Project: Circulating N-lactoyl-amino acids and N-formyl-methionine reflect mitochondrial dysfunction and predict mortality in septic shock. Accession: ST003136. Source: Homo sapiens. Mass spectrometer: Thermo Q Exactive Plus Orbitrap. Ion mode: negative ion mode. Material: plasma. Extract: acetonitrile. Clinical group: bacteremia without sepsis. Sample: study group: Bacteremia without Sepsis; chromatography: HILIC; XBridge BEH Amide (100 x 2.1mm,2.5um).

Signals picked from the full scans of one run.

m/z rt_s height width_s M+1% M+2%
122.025 265 6.6e4 38 - -
176.994 265 5.7e4 12 - -
216.088 265 4.8e4 7 - -
281.092 265 4.1e4 5 - -
127.040 265 3.8e4 26 - -
201.038 265 2.9e4 12 - -
200.104 265 2.4e4 6 - -
275.072 265 2.2e4 6 - -
131.084 266 1.7e5 6 - -
219.077 266 1.4e5 7 - -
225.113 266 7.2e4 7 - -
195.063 266 6.0e4 5 - -
226.075 266 5.5e4 5 - -
195.906 266 5.3e4 23 - -
141.023 266 4.7e4 26 - -
158.021 266 4.1e4 23 - -
187.072 266 4.0e4 16 - -
404.981 266 3.9e4 7 - -
318.055 266 3.8e4 5 - -
235.072 266 3.7e4 9 - -
144.057 266 2.8e4 11 - -
143.916 266 2.2e4 21 - -
308.660 266 2.0e4 5 - -
176.984 266 2.0e4 11 - -
212.090 267 5.4e5 7 - -
188.046 267 2.4e5 7 - -
170.080 267 2.2e5 7 - -
252.083 267 1.4e5 6 - -
283.164 267 1.2e5 5 - -
143.108 267 8.7e4 59 - -
190.043 267 7.7e4 7 - -
294.094 267 5.3e4 5 - -
214.070 267 4.7e4 7 - -
228.064 267 3.7e4 5 - -
210.075 267 3.6e4 5 - -
334.086 267 3.1e4 6 - -
284.268 267 2.9e4 28 - -
140.046 267 2.3e4 28 - -
222.937 268 1.4e5 30 - -
181.037 268 5.5e4 4 - -
215.065 268 5.1e4 6 - -
181.014 268 5.0e4 5 - -
146.082 268 4.1e4 7 - -
320.914 268 3.5e4 16 - -
362.982 268 3.2e4 16 - -
344.932 268 3.1e4 15 - -
227.129 268 2.9e4 16 - -
162.960 268 2.6e4 15 - -
197.093 268 2.4e4 23 - -
199.007 268 2.4e4 7 - -
141.092 268 2.1e4 10 - -
116.972 270 4.7e5 23 - -
204.971 270 2.0e5 27 - -
223.020 270 1.8e5 22 - -
152.996 270 1.6e5 5 - -
328.984 270 1.3e5 21 - -
286.974 270 1.2e5 20 - -
220.945 270 8.4e4 20 - -
218.020 270 8.0e4 6 - -
270.942 270 7.2e4 20 - -
182.043 270 7.1e4 5 - -
280.979 270 6.1e4 18 - -
320.971 270 6.1e4 26 - -
344.959 270 5.9e4 24 - -
234.976 270 5.7e4 51 - -
304.940 270 5.5e4 28 - -
368.977 270 5.4e4 20 - -
238.968 270 4.9e4 28 - -
386.943 270 4.7e4 14 - -
224.934 270 4.3e4 26 - -
238.911 270 4.3e4 26 - -
302.948 270 4.2e4 20 - -
352.946 270 4.1e4 22 - -
286.917 270 3.9e4 12 - -
282.156 270 3.9e4 6 - -
387.027 270 3.4e4 22 - -
101.981 270 3.4e4 20 - -
188.939 270 3.4e4 26 - -
204.913 270 3.3e4 22 - -
247.985 270 3.1e4 12 - -
450.980 270 2.5e4 9 - -
118.927 270 2.2e4 9 - -
236.971 270 2.1e4 23 - -
187.038 271 4.9e5 7 - -
73.030 271 4.6e5 17 - -
260.023 271 2.0e5 9 - -
189.035 271 1.8e5 6 - -
233.057 271 1.3e5 12 - -
133.050 271 9.3e4 6 - -
211.082 271 8.9e4 7 - -
220.083 271 8.2e4 15 - -
242.065 271 7.4e4 5 - -
381.152 271 5.8e4 6 - -
280.104 271 3.6e4 7 - -
264.086 271 3.3e4 5 - -
434.949 271 2.0e4 9 - -
130.051 272 5.7e5 6 6 -
144.067 272 3.1e5 6 - -
283.078 272 3.1e5 9 - -
93.046 272 1.8e5 6 - -
